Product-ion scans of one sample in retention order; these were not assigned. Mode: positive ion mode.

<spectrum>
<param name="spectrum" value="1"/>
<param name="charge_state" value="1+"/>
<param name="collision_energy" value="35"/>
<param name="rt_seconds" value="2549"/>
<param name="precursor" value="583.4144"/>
<m_z>491.4232 565.3913 221.1275 425.4642 377.1663 477.4859 247.0713 385.3223 399.3448 209.2090 547.4495 364.3481 430.4231 375.2278 275.1802 509.4059 207.1632 261.2733</m_z>
<h>100.0 19.3 12.7 8.8 6.2 5.2 4.5 4.4 4.2 4.2 4.0 3.7 3.2 3.2 3.0 3.0 3.0 2.8</h>
</spectrum>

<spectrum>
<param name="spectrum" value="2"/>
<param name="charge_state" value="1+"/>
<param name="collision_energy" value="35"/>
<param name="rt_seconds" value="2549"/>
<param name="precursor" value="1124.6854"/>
<m_z>1066.6305 1065.7710 1106.6418 1105.8411 995.5524 1038.7419 1096.6311 1067.7612 864.5405 994.5281</m_z>
<h>100.0 38.0 24.6 7.8 6.4 3.7 3.1 2.6 2.4 2.3</h>
</spectrum>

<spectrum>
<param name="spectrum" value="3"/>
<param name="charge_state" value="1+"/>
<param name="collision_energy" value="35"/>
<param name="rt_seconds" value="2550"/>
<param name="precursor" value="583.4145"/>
<m_z>491.2820 565.3871 221.1956 425.4000 399.3066 377.1652 477.4163 547.4689 385.2567 261.1850 209.0973 357.3575 375.3552 364.3220 359.3679 235.2165 207.1563 203.2007</m_z>
<h>100.0 20.6 15.6 9.8 6.4 6.1 5.0 4.1 3.9 3.9 3.3 2.7 2.7 2.7 2.6 2.4 2.3 2.2</h>
</spectrum>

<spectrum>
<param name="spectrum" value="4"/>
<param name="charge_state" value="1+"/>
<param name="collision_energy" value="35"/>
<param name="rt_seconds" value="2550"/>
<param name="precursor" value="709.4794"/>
<m_z>597.4216 596.3831 611.4636 691.4567 579.4089</m_z>
<h>100.0 7.5 2.6 2.4 2.1</h>
</spectrum>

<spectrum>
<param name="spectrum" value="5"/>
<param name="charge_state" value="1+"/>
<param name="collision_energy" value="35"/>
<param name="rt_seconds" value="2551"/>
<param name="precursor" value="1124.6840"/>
<m_z>1066.6295 1065.7000 1106.6653 1105.6597 994.5568 995.6941 1038.6354 1037.5958 1095.6296 1096.6941 863.4170</m_z>
<h>100.0 91.3 23.6 20.0 7.7 7.6 4.2 3.0 2.8 2.7 2.0</h>
</spectrum>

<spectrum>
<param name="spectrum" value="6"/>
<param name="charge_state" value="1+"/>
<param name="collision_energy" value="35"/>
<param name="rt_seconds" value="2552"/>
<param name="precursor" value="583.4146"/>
<m_z>491.3234 565.4369 221.2006 425.3705 399.4572 377.4309 247.2696 385.4127 235.2655 509.3021 547.4582 477.3621 261.0861 209.2192 285.1570 207.2255 251.1941 169.2192</m_z>
<h>100.0 15.6 11.8 10.3 7.8 6.2 5.1 5.0 4.5 4.2 4.2 4.1 3.7 3.2 2.8 2.6 2.4 2.4</h>
</spectrum>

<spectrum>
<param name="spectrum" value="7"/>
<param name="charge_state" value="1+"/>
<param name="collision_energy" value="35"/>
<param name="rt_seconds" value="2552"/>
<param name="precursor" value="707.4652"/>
<m_z>595.4400 613.4915 577.4105 559.4250 675.3876</m_z>
<h>100.0 5.1 4.2 3.0 2.2</h>
</spectrum>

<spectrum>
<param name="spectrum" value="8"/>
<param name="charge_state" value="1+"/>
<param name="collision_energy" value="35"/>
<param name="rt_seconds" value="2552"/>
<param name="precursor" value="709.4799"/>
<m_z>597.5323 691.0093 541.6097 611.4134</m_z>
<h>100.0 2.6 2.2 2.2</h>
</spectrum>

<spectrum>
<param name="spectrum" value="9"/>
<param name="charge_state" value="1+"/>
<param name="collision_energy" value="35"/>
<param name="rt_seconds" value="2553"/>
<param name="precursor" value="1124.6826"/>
<m_z>1066.6514 1065.6422 1106.6093 1105.7018 995.5880 994.5631 1096.7931 1038.7368 864.5294 863.4214 1037.7388</m_z>
<h>100.0 60.0 27.1 14.8 6.1 5.0 3.3 3.2 2.6 2.1 2.0</h>
</spectrum>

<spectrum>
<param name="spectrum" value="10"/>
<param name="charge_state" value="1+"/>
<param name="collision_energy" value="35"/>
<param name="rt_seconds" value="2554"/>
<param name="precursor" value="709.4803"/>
<m_z>597.4218 317.3159</m_z>
<h>100.0 2.6</h>
</spectrum>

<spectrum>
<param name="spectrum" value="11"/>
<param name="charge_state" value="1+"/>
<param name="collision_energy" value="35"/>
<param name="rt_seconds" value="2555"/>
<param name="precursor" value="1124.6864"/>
<m_z>1066.6276 1065.6613 1106.6510 1105.6632 994.6168 995.5898 1038.5762 1095.6130 1096.6409 1037.6434 1067.7617</m_z>
<h>100.0 81.2 23.0 19.1 7.1 6.8 4.4 3.6 3.3 3.1 2.3</h>
</spectrum>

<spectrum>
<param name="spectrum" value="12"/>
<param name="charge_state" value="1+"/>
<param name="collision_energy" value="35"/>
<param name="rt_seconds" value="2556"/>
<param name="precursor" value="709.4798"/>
<m_z>597.5278 596.8443 691.4968 611.3508</m_z>
<h>100.0 20.3 3.3 2.2</h>
</spectrum>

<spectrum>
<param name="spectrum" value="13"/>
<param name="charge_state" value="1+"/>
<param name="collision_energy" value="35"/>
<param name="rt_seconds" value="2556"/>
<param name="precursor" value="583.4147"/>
<m_z>491.2885 565.3124 221.2080 425.3775 477.3378 377.2058 399.2827 207.0780 547.5661 385.3517 247.2683 375.4116 235.2662 183.1968 291.0570 259.2342 364.3074 219.2119</m_z>
<h>100.0 21.0 12.6 9.7 7.6 7.0 5.2 4.6 3.9 3.5 3.5 3.2 3.2 2.9 2.9 2.7 2.4 2.2</h>
</spectrum>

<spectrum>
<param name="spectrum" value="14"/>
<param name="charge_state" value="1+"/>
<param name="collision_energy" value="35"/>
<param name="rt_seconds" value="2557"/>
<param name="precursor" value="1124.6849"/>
<m_z>1066.6119 1065.6093 1106.6068 1105.6581 995.6135 994.6130 1038.6189 1096.6632 864.5687 863.5222</m_z>
<h>100.0 55.9 24.3 11.5 6.0 4.1 3.6 3.2 2.3 2.0</h>
</spectrum>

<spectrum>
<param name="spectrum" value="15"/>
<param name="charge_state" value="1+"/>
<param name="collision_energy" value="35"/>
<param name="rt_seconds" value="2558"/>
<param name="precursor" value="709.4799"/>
<m_z>597.4554</m_z>
<h>100.0</h>
</spectrum>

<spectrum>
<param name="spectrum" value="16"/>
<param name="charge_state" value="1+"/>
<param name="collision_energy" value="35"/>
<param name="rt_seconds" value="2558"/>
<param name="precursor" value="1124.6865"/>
<m_z>1066.6931 1065.8270 1106.6885 1105.8535 995.6041 1096.6426 1038.7190 994.5737 1067.6179</m_z>
<h>100.0 54.5 25.4 15.6 9.1 4.5 4.0 3.3 2.6</h>
</spectrum>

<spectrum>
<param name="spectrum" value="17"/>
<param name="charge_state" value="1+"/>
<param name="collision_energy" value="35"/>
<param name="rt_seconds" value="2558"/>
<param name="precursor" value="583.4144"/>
<m_z>491.4344 565.4995 221.2125 425.2588 385.4291 377.2908 399.2828 247.2299 477.4550 547.2115 275.1943 175.1427 375.2870 233.2357 235.1653 291.1776 237.2860 207.1420</m_z>
<h>100.0 26.6 18.3 11.8 8.7 7.2 6.0 6.0 4.6 4.4 4.3 3.5 3.5 3.3 3.2 3.1 2.8 2.7</h>
</spectrum>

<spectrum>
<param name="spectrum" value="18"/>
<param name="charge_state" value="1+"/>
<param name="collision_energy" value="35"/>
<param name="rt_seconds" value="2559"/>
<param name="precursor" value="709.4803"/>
<m_z>597.5548 596.5891 691.3453 611.4512 579.5580</m_z>
<h>100.0 9.8 4.3 3.8 2.4</h>
</spectrum>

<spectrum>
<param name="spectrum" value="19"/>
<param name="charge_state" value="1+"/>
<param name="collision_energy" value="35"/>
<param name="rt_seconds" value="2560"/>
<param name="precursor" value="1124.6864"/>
<m_z>1065.6504 1066.5969 1106.6486 1105.6663 994.5802 995.6030 1096.7115 1038.6616 1037.6163 1095.6261 863.5211 898.4901</m_z>
<h>100.0 97.9 24.7 22.7 8.2 6.7 3.9 3.6 2.9 2.7 2.6 2.3</h>
</spectrum>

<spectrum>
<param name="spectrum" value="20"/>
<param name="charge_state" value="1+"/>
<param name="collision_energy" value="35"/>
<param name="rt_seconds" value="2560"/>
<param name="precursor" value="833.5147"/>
<m_z>573.5134 809.9037 808.9041 317.2410 555.0176 745.7570 758.9409 787.1729 688.4492 720.5870 801.9517 365.3549 825.3701 571.9430 796.9853 802.8514 661.8784 342.2575</m_z>
<h>100.0 80.1 73.5 38.1 37.9 21.1 20.8 15.8 14.2 13.4 13.0 11.0 11.0 10.7 9.7 9.3 9.3 9.2</h>
</spectrum>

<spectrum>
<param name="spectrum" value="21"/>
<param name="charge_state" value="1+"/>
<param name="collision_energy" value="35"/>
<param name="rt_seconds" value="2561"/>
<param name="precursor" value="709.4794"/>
<m_z>597.5937 596.7602 595.9785 611.4344 691.4289 579.5005</m_z>
<h>100.0 15.7 5.1 4.3 4.0 3.4</h>
</spectrum>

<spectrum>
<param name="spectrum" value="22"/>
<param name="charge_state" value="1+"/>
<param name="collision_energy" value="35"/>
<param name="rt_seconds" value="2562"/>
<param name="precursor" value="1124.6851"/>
<m_z>1066.5985 1065.6248 1106.6283 1105.6570 995.5664 994.5728 1038.6708 1096.5885 1037.6426 1095.6265 864.4655</m_z>
<h>100.0 57.7 24.7 11.8 6.9 4.3 4.3 2.9 2.3 2.1 2.0</h>
</spectrum>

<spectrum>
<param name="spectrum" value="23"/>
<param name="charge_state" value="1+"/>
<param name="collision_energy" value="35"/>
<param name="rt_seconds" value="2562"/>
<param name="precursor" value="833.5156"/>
<m_z>573.3448 809.4673 815.3621 694.6912 810.3190 702.5767 808.5618 751.1214 594.8457 746.2156 802.5052 554.4500 672.6133 816.1894 633.6577 577.2708 711.9319 317.3929</m_z>
<h>100.0 59.7 57.6 40.6 26.0 23.2 23.2 22.3 20.8 19.4 19.1 18.2 15.1 14.9 14.7 14.6 14.4 13.3</h>
</spectrum>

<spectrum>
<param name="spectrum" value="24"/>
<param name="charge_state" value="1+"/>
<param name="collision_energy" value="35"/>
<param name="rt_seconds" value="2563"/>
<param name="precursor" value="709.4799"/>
<m_z>597.4770 596.8303 611.4102 579.4921 523.4495</m_z>
<h>100.0 13.5 3.4 2.3 2.1</h>
</spectrum>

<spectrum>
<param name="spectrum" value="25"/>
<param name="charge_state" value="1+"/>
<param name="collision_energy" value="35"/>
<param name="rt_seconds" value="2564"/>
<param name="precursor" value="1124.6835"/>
<m_z>1066.6196 1065.6226 1106.6509 1105.6371 995.6534 1096.6536 994.5410 1038.6587 1067.6134 1037.7217 1095.6494 1062.6729</m_z>
<h>100.0 56.9 26.0 12.1 7.1 4.3 4.1 3.2 2.6 2.3 2.2 2.1</h>
</spectrum>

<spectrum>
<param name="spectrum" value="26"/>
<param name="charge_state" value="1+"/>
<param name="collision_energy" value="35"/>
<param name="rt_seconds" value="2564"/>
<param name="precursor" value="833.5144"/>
<m_z>809.7771 573.1121 815.2756 808.6972 802.0110 810.7462 573.8740 759.7162 668.2374 792.3394 515.5759 669.8295 735.6171 752.3521 317.1989 751.6627 770.5945 672.0763</m_z>
<h>100.0 61.9 56.2 37.6 35.3 34.5 24.6 22.3 20.1 19.8 19.1 18.0 16.3 16.1 15.5 15.0 14.7 13.8</h>
</spectrum>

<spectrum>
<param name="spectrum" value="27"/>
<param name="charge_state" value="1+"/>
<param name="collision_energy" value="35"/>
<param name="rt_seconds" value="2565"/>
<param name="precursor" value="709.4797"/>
<m_z>597.4322 596.7899 691.0284 611.4070 317.3256 561.6671</m_z>
<h>100.0 4.9 3.2 3.0 2.7 2.7</h>
</spectrum>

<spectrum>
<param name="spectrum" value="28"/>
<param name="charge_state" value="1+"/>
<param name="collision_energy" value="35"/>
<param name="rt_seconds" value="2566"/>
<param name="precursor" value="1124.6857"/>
<m_z>1066.6445 1065.7581 1106.6738 995.6366 1105.8120 1038.6807 1096.7415 864.5642</m_z>
<h>100.0 31.7 27.4 6.8 5.8 4.3 4.0 2.1</h>
</spectrum>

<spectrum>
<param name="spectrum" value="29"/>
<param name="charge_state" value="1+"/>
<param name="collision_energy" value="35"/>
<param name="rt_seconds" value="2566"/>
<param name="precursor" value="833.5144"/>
<m_z>573.3350 809.4429 810.3911 814.4186 317.2746 674.5307 815.2913 808.4786 780.1096 624.6042 800.2867 629.3880 475.4033 721.5095 754.3936 695.5585 715.5997 575.1559</m_z>
<h>100.0 78.5 58.3 28.5 23.4 20.8 20.5 18.9 15.0 13.5 13.1 11.8 11.6 11.1 10.5 10.4 9.7 9.2</h>
</spectrum>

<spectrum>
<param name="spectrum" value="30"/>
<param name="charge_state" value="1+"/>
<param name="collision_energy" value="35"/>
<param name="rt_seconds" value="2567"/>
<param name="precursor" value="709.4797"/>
<m_z>597.6362 596.9713 691.3246 579.3538 541.5192</m_z>
<h>100.0 40.8 4.0 2.8 2.5</h>
</spectrum>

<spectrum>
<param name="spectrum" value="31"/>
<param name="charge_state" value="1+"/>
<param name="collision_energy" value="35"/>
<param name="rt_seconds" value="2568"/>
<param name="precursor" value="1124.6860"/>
<m_z>1066.6462 1065.6533 1106.6724 1105.6956 995.6819 994.5339 1095.6211 1038.5956 1096.6174 1037.5848</m_z>
<h>100.0 96.7 24.9 20.1 8.1 6.7 4.3 3.2 3.0 2.8</h>
</spectrum>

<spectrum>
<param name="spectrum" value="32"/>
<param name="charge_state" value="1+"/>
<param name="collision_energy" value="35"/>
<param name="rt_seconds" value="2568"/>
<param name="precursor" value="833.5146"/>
<m_z>573.4489 809.4695 815.5678 317.1971 577.1342 810.2055 818.9130 808.3714 801.1993 802.0027 824.6694 792.6810 759.0867 765.7787 563.2106 695.8705 751.3749 743.4498</m_z>
<h>100.0 73.2 48.6 30.2 29.0 27.2 24.5 23.1 19.6 13.2 11.0 11.0 10.5 10.2 9.4 9.2 9.1 9.0</h>
</spectrum>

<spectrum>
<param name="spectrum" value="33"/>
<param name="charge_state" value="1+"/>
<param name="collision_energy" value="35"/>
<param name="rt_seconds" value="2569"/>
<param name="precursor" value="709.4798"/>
<m_z>597.5674 596.7330 691.3432 579.4293 611.4935 317.3679</m_z>
<h>100.0 14.1 3.6 2.9 2.4 2.0</h>
</spectrum>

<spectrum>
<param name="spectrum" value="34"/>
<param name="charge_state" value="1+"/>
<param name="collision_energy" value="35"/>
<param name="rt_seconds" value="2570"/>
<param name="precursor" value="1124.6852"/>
<m_z>1065.7595 1066.6490 1106.6517 1105.7073 995.6360 994.5793 1038.6111 1096.7190 1037.6084 1095.6477 863.4344</m_z>
<h>100.0 72.8 23.6 20.4 6.0 5.6 3.9 3.5 3.4 2.7 2.3</h>
</spectrum>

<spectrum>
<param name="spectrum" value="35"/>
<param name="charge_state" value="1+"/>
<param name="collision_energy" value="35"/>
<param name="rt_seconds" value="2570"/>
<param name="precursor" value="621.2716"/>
<m_z>561.3104 593.3377 589.2574 562.2868 533.3047 529.2615 594.3721</m_z>
<h>100.0 28.5 9.1 6.4 4.8 2.2 2.1</h>
</spectrum>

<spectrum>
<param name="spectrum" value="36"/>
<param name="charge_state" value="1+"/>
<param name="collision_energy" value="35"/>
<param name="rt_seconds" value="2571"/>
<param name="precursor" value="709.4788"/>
<m_z>597.4418 691.4585 611.4355 579.3916</m_z>
<h>100.0 2.7 2.3 2.1</h>
</spectrum>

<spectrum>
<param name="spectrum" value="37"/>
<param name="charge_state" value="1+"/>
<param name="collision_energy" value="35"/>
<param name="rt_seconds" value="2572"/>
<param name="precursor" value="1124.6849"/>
<m_z>1066.6113 1065.6235 1106.6230 1105.6589 995.5386 994.5800 1038.7250 1096.7239 1095.6606 1037.6984 863.5115 1067.4523 898.5156 864.4972</m_z>
<h>100.0 71.1 25.2 17.2 6.8 5.6 4.1 3.9 3.2 2.5 2.4 2.2 2.2 2.1</h>
</spectrum>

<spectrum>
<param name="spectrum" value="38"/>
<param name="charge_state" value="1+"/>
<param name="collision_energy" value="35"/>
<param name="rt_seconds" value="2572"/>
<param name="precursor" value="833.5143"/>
<m_z>573.5099 815.3448 809.7038 759.3210 810.6226 317.2138 335.1155 694.2908 587.7308 745.3939 735.5093 577.2822 802.8561 572.8857 738.8400 716.2713 605.2017 625.9637</m_z>
<h>100.0 58.5 57.6 27.3 27.1 27.1 22.1 16.7 15.3 14.5 14.0 13.1 12.5 11.9 10.4 9.3 9.2 8.6</h>
</spectrum>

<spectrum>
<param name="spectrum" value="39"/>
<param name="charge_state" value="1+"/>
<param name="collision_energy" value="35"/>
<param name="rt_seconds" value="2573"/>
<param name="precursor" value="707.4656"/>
<m_z>595.4423 613.4867 521.4809 539.5711 689.4174</m_z>
<h>100.0 4.4 4.3 2.9 2.3</h>
</spectrum>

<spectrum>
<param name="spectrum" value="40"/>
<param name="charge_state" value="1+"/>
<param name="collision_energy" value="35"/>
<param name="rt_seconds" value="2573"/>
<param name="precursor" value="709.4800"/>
<m_z>597.3797 691.2887 579.5004</m_z>
<h>100.0 2.7 2.2</h>
</spectrum>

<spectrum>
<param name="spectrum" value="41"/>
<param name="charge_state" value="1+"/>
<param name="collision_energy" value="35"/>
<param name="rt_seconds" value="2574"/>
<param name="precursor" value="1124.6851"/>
<m_z>1066.6204 1065.6251 1106.6165 1105.6345 995.6917 994.5486 1038.6519 1096.6278 1095.6237 864.5505 1037.5852 863.4905</m_z>
<h>100.0 79.7 24.1 16.4 6.9 6.0 4.1 4.0 3.6 2.5 2.4 2.0</h>
</spectrum>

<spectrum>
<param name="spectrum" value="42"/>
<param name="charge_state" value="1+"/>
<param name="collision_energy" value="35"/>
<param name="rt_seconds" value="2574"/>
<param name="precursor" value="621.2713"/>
<m_z>561.2631 593.2713 589.2221 562.2422 533.2612 594.4040 487.2689 529.2498</m_z>
<h>100.0 28.8 11.5 11.4 4.3 3.3 2.7 2.6</h>
</spectrum>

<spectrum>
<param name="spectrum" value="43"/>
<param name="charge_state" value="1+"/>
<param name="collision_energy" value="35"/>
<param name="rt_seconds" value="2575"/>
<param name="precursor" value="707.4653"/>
<m_z>595.5453 613.5760 577.4415 521.5494 689.3448 539.4424</m_z>
<h>100.0 4.1 3.2 2.3 2.1 2.1</h>
</spectrum>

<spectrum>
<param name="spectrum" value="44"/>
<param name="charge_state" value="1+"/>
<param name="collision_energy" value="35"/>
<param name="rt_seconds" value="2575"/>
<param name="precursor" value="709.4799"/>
<m_z>597.4415 596.5930 611.3513</m_z>
<h>100.0 10.0 2.8</h>
</spectrum>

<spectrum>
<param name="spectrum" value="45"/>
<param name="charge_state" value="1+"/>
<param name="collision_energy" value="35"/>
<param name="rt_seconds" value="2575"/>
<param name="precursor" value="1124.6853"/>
<m_z>1066.6157 1065.5975 1106.6420 1105.7515 995.5278 994.5598 1096.7045 1038.5975 1037.6838 1095.6392</m_z>
<h>100.0 53.4 22.5 14.4 8.3 4.3 4.0 3.7 2.3 2.1</h>
</spectrum>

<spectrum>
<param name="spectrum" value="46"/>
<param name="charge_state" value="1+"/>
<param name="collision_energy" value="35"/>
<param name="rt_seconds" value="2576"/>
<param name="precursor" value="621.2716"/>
<m_z>561.2958 593.3099 562.3793 589.3423 533.2736 594.4203 588.7028 529.2558 487.3210</m_z>
<h>100.0 28.1 12.2 9.2 5.1 3.4 2.5 2.5 2.0</h>
</spectrum>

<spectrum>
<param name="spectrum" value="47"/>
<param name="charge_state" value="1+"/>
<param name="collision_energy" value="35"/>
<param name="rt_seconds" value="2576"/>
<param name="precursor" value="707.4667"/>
<m_z>595.4684 613.4523 577.5760 521.4677 689.4770 317.2680</m_z>
<h>100.0 5.7 3.9 3.1 3.0 2.4</h>
</spectrum>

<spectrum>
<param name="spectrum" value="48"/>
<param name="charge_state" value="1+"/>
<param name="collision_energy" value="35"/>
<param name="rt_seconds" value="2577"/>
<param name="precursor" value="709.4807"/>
<m_z>597.4453 691.3491 579.4474 611.4007</m_z>
<h>100.0 6.4 3.0 2.7</h>
</spectrum>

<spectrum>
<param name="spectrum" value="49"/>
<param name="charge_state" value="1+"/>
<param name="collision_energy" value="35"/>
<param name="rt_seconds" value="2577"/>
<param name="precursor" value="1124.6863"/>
<m_z>1066.6637 1065.6239 1106.5952 1105.6476 995.5679 994.6370 1096.7118 1038.6221</m_z>
<h>100.0 53.3 24.8 13.4 6.4 5.0 3.6 3.0</h>
</spectrum>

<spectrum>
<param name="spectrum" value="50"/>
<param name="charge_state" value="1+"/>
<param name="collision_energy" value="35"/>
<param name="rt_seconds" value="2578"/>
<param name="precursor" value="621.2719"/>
<m_z>561.2803 593.2443 589.3184 562.2885 533.2755 529.1713 487.2104 594.3026</m_z>
<h>100.0 29.0 9.8 8.6 5.2 2.2 2.1 2.0</h>
</spectrum>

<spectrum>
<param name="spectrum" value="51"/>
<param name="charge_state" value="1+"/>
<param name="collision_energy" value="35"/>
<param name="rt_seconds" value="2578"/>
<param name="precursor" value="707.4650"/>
<m_z>595.5320 613.5761 577.4772 521.5090 689.5082 539.5667</m_z>
<h>100.0 6.9 3.4 2.5 2.3 2.2</h>
</spectrum>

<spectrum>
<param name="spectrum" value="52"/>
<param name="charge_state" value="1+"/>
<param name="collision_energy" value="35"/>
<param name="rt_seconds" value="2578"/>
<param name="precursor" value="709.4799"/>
<m_z>597.4918 596.7197 691.4529</m_z>
<h>100.0 12.9 2.3</h>
</spectrum>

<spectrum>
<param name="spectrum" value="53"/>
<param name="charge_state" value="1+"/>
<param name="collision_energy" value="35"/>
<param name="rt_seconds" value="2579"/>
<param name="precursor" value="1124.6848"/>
<m_z>1066.6189 1065.6058 1106.6219 1105.6523 995.6760 994.5941 1038.6611 1096.7329 1095.6335 1037.6249 1067.5671 898.5143</m_z>
<h>100.0 79.5 22.7 16.8 7.5 6.6 3.7 3.5 2.7 2.5 2.4 2.0</h>
</spectrum>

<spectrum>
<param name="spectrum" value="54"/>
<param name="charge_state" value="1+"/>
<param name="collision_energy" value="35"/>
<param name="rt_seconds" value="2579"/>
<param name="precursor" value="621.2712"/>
<m_z>561.2824 593.2795 562.2545 589.2664 533.2625 529.2165 594.3436</m_z>
<h>100.0 25.6 11.2 10.0 5.7 2.9 2.8</h>
</spectrum>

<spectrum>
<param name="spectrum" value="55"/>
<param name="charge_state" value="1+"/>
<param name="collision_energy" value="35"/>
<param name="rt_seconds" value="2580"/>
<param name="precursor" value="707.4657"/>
<m_z>595.5073 613.6804 577.6078 689.3765 559.3771 539.5960</m_z>
<h>100.0 5.8 4.0 3.8 3.0 2.2</h>
</spectrum>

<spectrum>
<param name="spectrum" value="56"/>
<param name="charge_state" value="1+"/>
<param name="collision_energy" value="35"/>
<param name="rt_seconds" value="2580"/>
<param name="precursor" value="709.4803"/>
<m_z>597.3934 691.3902</m_z>
<h>100.0 2.3</h>
</spectrum>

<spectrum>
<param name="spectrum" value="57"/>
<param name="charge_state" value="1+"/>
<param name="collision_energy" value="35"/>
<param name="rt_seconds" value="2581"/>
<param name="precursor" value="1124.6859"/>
<m_z>1066.6213 1065.6178 1106.6211 1105.5784 995.5796 994.5281 1038.5729 1096.6407 1037.6722 1095.7141 863.5532 898.6191</m_z>
<h>100.0 75.0 24.7 16.6 7.6 6.5 4.2 3.3 3.0 2.8 2.2 2.0</h>
</spectrum>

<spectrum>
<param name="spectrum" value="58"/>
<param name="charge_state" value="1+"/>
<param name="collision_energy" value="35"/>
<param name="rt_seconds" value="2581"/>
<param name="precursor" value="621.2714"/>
<m_z>561.2983 593.2971 562.3366 589.2849 533.2499 594.4467 529.1625</m_z>
<h>100.0 27.8 11.2 8.8 5.1 2.9 2.2</h>
</spectrum>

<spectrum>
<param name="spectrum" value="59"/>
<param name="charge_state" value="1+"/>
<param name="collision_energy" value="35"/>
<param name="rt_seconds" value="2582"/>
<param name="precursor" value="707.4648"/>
<m_z>595.4454 613.5864 521.6365 539.5170 609.6480 689.3520 577.3470</m_z>
<h>100.0 4.3 3.9 2.9 2.8 2.3 2.2</h>
</spectrum>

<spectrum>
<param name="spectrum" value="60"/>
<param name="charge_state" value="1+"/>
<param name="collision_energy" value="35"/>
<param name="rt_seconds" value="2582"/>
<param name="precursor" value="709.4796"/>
<m_z>597.3748 317.2259 691.2751</m_z>
<h>100.0 2.8 2.2</h>
</spectrum>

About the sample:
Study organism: Brassica oleracea var. capitata
Mass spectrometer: LTQ-FT (Thermo Fisher Scientific)
Sample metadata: cultivar: Kinkei201gou; organism: Brassica oleracea var. capitata; tissue: leaf
Data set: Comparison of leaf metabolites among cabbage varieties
